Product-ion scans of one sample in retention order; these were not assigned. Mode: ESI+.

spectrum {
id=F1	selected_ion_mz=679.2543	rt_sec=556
mz intensity
93.060 0.10
154.050 0.07
180.136 0.08
223.106 0.07
262.123 0.07
263.193 0.08
297.293 0.11
337.094 0.37
338.098 0.09
350.240 0.08
364.239 0.08
365.089 0.19
365.137 1.00
366.115 0.09
366.144 0.19
511.423 0.07
574.422 0.09
617.470 0.07
661.453 0.09
675.512 0.07
676.509 0.10
677.426 0.10
}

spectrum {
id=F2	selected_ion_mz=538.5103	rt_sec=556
mz intensity
85.062 0.08
127.141 0.07
151.123 0.10
153.130 0.09
196.175 0.08
206.192 0.08
238.234 0.11
248.264 0.09
256.208 0.08
256.264 0.70
265.254 0.13
282.279 0.54
283.280 0.12
284.259 0.08
301.294 0.08
323.296 0.09
349.302 0.08
520.465 0.12
520.505 0.34
522.429 0.08
522.509 0.09
538.514 1.00
}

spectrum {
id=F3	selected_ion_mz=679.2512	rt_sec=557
mz intensity
251.243 0.11
264.268 0.13
319.128 0.14
336.988 0.13
337.102 1.00
338.094 0.14
339.127 0.16
359.100 0.12
365.133 1.00
366.137 0.28
367.148 0.14
383.243 0.11
383.710 0.18
395.373 0.10
400.192 0.11
411.313 0.11
437.359 0.16
588.499 0.14
675.535 0.20
676.523 0.28
677.444 0.25
677.492 0.33
}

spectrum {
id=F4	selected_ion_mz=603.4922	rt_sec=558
mz intensity
98.983 0.15
171.101 0.15
189.106 0.19
295.232 0.23
295.270 0.18
297.285 0.13
317.167 0.18
319.180 0.33
319.224 0.73
320.203 0.20
321.206 0.26
321.238 0.16
323.225 0.14
363.270 0.18
568.242 0.13
586.490 0.13
587.328 0.16
600.461 0.24
601.378 0.19
601.415 0.21
601.466 1.00
601.538 0.46
}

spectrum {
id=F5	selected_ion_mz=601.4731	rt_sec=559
mz intensity
85.099 0.18
113.133 0.14
121.103 0.19
239.189 0.13
277.240 0.14
317.173 0.12
317.301 0.16
319.219 0.40
320.216 0.23
321.175 0.14
321.242 0.11
336.249 0.16
383.380 0.13
402.353 0.11
411.356 0.14
443.350 0.12
485.824 0.11
532.454 0.11
598.480 0.26
599.396 0.13
599.469 0.24
601.471 1.00
}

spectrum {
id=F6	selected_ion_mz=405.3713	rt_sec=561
mz intensity
95.086 0.10
125.133 0.07
167.040 0.10
167.115 0.08
195.139 0.10
217.179 0.09
223.167 0.08
290.215 0.08
297.253 0.09
307.279 0.12
337.115 0.09
405.377 1.00
}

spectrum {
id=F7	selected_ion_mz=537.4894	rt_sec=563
mz intensity
173.127 0.24
181.166 0.16
202.174 0.21
206.174 0.18
221.236 0.25
258.137 0.20
262.248 0.84
263.214 0.20
263.253 0.19
269.252 0.47
282.278 0.33
303.830 0.21
312.223 0.19
337.271 0.21
339.860 0.16
489.784 0.18
489.815 0.44
500.488 0.20
518.380 0.22
518.492 0.52
519.395 0.22
537.485 1.00
}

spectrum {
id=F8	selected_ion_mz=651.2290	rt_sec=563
mz intensity
165.095 0.08
225.100 0.08
226.186 0.10
237.091 0.08
264.229 0.08
278.237 0.18
319.215 0.08
323.274 0.08
334.148 0.08
337.101 1.00
337.268 0.09
338.069 0.25
338.115 0.24
339.099 0.10
352.266 0.09
450.309 0.08
492.368 0.08
493.336 0.12
635.527 0.13
649.450 0.18
649.503 0.21
649.559 0.12
}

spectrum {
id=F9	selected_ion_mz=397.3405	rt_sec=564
mz intensity
95.080 0.57
107.086 0.28
133.104 0.39
135.120 0.26
147.116 0.36
159.127 0.79
161.100 0.27
175.114 0.39
177.149 0.32
183.093 0.25
183.117 0.42
189.128 0.32
199.121 0.22
209.163 0.27
213.168 0.25
229.042 0.45
242.204 0.25
243.215 0.46
261.242 0.22
345.355 0.38
353.301 0.27
395.364 1.00
}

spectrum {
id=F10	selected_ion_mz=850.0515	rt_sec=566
mz intensity
101.095 0.11
115.072 0.18
173.108 0.12
174.051 0.11
245.934 0.13
250.906 0.11
299.916 0.12
307.262 0.13
412.939 0.12
447.301 0.16
461.015 0.11
507.360 0.13
537.403 0.16
563.947 0.17
646.440 0.12
664.431 0.13
675.988 0.23
807.925 0.33
808.006 1.00
809.001 0.26
846.625 0.12
847.626 0.15
}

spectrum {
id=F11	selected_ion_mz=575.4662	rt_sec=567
mz intensity
102.952 0.09
105.063 0.08
111.083 0.15
179.104 0.11
189.113 0.14
205.185 0.13
234.150 0.09
263.232 0.11
265.249 0.10
277.201 0.12
278.219 0.11
279.201 0.07
282.285 0.08
294.240 0.08
303.095 0.08
319.200 0.08
337.098 0.15
340.252 0.08
405.375 0.15
573.399 0.12
573.485 0.11
575.462 1.00
}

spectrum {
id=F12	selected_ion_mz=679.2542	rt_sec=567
mz intensity
159.113 0.10
175.147 0.13
207.160 0.09
260.159 0.09
279.231 0.09
321.266 0.10
337.050 0.19
337.072 0.19
337.106 0.57
337.261 0.13
338.108 0.20
339.111 0.09
345.235 0.10
365.137 1.00
366.138 0.32
440.171 0.09
663.522 0.09
675.469 0.11
675.558 0.11
676.515 0.17
677.504 0.23
677.578 0.09
}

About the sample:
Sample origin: Homo sapiens
Acquired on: maXis
Run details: material: skin swab; treatment: decomposition of donor body outdoors; clinical group: deceased; extract: 80% methanol; method: reverse phase C18, positive ESI, maXis II
Dataset: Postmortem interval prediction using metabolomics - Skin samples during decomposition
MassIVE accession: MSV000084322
